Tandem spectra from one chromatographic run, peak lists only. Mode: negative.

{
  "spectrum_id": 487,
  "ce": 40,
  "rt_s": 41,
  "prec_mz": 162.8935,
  "peaks": {"162.8936": 999, "133.0654": 118, "116.9207": 107, "145.8904": 75, "147.0813": 38, "89.0427": 34, "65.0721": 17}
}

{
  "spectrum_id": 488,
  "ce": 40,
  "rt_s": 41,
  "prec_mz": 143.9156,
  "peaks": {"99.9259": 999, "110.8692": 227, "98.8646": 198}
}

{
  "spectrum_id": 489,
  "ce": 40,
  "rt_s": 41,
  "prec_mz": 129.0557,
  "peaks": {"75.6293": 999, "76.7285": 875, "116.5116": 873, "79.9232": 807}
}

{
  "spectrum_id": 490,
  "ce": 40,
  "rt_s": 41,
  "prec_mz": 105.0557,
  "peaks": {"59.3895": 999, "52.0017": 995, "76.5220": 938}
}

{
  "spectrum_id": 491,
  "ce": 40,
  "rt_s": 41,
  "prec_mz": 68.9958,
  "peaks": {"68.9957": 999, "67.7424": 78}
}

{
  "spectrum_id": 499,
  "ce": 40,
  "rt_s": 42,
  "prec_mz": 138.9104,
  "peaks": {"115.9207": 999, "138.9103": 528, "109.0249": 217, "68.8849": 108}
}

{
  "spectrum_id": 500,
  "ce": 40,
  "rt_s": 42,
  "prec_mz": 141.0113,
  "peaks": {"141.0116": 999, "94.0320": 249, "92.3360": 214}
}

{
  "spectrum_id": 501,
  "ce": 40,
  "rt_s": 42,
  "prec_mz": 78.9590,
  "peaks": {"78.9591": 999, "64.1580": 28, "72.2710": 25}
}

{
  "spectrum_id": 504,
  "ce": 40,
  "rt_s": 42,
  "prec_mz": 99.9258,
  "peaks": {"99.9258": 999, "51.1914": 48, "96.3501": 42, "80.8674": 38, "70.8701": 37, "52.8883": 36}
}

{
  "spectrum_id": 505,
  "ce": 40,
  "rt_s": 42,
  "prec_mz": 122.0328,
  "peaks": {"122.0330": 999, "54.6063": 843}
}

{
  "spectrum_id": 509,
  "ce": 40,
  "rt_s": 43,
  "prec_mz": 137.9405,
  "peaks": {"108.0217": 999, "111.9373": 207, "137.9402": 113}
}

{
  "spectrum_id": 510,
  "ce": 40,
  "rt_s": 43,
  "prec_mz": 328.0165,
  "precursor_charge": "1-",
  "peaks": {"116.9285": 999, "166.0542": 178, "99.9253": 73, "63.9771": 44, "75.9362": 43}
}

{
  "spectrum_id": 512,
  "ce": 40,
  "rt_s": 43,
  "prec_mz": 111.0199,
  "peaks": {"111.0197": 999, "60.4264": 359, "81.2963": 350, "92.3901": 322, "56.1236": 299}
}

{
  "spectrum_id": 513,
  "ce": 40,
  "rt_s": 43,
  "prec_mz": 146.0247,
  "peaks": {"146.0247": 999, "52.2547": 243, "80.6443": 209, "62.3605": 187, "97.1820": 184}
}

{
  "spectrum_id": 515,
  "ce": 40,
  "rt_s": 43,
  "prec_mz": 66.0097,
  "peaks": {"66.0097": 999, "51.7791": 13}
}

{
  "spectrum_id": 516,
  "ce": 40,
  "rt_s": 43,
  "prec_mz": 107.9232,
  "peaks": {"99.9257": 999, "79.7091": 145, "70.5971": 126}
}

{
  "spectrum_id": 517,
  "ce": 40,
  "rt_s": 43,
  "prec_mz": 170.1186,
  "peaks": {"96.9602": 999, "170.1177": 538, "142.1244": 517, "64.0137": 255, "63.8887": 232}
}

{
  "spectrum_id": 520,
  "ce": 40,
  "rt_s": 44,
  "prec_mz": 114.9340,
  "peaks": {"114.9341": 999, "97.9313": 286, "61.0101": 15}
}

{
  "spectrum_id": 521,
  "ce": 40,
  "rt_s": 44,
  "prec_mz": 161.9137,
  "peaks": {"115.9207": 999, "161.9138": 142}
}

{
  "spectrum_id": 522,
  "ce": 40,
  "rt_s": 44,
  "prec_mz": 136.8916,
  "peaks": {"136.8916": 999, "65.0014": 125, "71.0487": 51, "93.0353": 44}
}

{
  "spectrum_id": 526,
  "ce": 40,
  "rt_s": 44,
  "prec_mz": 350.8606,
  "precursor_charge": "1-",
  "peaks": {"116.9286": 999, "286.2728": 51, "51.5938": 45, "99.4714": 45, "241.3494": 44}
}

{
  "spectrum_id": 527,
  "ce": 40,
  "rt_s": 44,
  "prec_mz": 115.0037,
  "peaks": {"97.9314": 999}
}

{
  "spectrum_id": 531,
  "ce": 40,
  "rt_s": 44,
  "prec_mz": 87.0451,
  "peaks": {"87.0452": 999, "50.3507": 33, "50.4532": 27, "80.0659": 26}
}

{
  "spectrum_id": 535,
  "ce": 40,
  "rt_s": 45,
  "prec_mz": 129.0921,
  "peaks": {"129.0920": 999, "55.0275": 187, "50.1479": 170, "56.9811": 169, "94.5588": 167}
}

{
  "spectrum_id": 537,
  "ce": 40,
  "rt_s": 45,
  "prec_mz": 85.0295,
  "peaks": {"85.0296": 999, "65.0013": 235}
}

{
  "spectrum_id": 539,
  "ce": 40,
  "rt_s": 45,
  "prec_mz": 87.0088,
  "peaks": {"78.9592": 999, "82.0527": 599}
}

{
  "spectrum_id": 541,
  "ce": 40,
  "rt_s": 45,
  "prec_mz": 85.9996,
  "peaks": {"85.9996": 999, "50.9593": 25}
}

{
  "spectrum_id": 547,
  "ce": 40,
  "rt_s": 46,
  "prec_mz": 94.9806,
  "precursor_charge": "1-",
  "peaks": {"77.9696": 999}
}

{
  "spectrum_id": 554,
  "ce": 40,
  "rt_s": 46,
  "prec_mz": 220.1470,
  "peaks": {"220.1469": 999, "205.1237": 330, "148.0530": 79, "205.1029": 19, "55.0441": 13}
}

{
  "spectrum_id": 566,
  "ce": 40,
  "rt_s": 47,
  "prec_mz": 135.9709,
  "peaks": {"109.9421": 999, "135.9707": 270}
}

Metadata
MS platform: Thermo Q Exactive HF-X Orbitrap
Method: negative ion data-dependent MS/MS
Run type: pooled QC
Sample: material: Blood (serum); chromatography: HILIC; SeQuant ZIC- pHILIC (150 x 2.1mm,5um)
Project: Aromatic Microbial Metabolite Hippuric Acid Potentiates Pro-Inflammatory Responses in Macrophages through TLR-MyD88 Signaling and Lipid Remodeling - Non-targeted metabolomics of C57BL/6 mice infected with Escherichia coli
